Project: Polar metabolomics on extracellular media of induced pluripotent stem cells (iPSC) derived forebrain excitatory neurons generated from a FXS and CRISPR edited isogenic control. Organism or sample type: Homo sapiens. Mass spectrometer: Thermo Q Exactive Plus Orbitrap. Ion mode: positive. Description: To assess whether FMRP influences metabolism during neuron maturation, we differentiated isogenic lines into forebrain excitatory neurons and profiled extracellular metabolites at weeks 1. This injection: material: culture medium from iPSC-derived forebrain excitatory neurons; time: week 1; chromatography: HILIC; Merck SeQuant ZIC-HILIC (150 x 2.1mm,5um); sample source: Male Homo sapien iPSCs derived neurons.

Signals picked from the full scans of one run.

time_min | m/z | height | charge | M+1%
14.36 | 136.062 | 5.5e5 | - | -
14.39 | 74.097 | 1.3e7 | - | -
14.41 | 123.041 | 1.2e6 | - | -
14.41 | 111.092 | 8.4e5 | - | -
14.63 | 123.041 | 1.2e6 | 1 | 13
14.68 | 74.097 | 1.3e7 | - | -
14.70 | 90.092 | 6.8e5 | - | -
14.75 | 136.062 | 5.2e5 | - | -
14.80 | 74.097 | 1.3e7 | - | -
14.82 | 171.149 | 2.6e6 | - | -
14.82 | 123.041 | 1.2e6 | - | -
14.92 | 74.097 | 1.4e7 | - | -
14.92 | 90.092 | 7.2e5 | - | -
15.04 | 111.092 | 1.0e6 | - | -
15.11 | 123.041 | 1.1e6 | - | -
15.14 | 74.097 | 1.4e7 | - | -
15.16 | 136.062 | 5.7e5 | - | -
15.18 | 88.076 | 3.8e6 | - | -
15.18 | 123.041 | 1.1e6 | - | -
15.18 | 132.102 | 1.1e6 | - | -
15.18 | 90.092 | 8.3e5 | - | -
15.18 | 86.097 | 8.1e5 | - | -
15.21 | 74.097 | 1.6e7 | - | -
15.31 | 111.092 | 1.0e6 | - | -
15.33 | 123.041 | 1.1e6 | - | -
15.47 | 123.041 | 1.1e6 | 1 | 14
15.52 | 74.097 | 1.3e7 | - | -
15.60 | 132.102 | 9.7e5 | - | -
15.62 | 74.097 | 1.6e7 | - | -
15.64 | 131.086 | 5.0e5 | - | -
15.67 | 88.076 | 3.3e6 | - | -
15.67 | 123.041 | 1.1e6 | - | -
15.77 | 111.092 | 1.3e6 | - | -
15.84 | 88.076 | 3.6e6 | - | -
16.03 | 132.102 | 8.7e5 | - | -
16.08 | 86.097 | 6.3e5 | - | -
16.08 | 136.062 | 5.7e5 | - | -
16.13 | 90.092 | 7.0e5 | - | -
16.15 | 123.040 | 1.1e6 | - | -
16.20 | 74.097 | 1.6e7 | - | -
16.20 | 90.092 | 8.4e5 | - | -
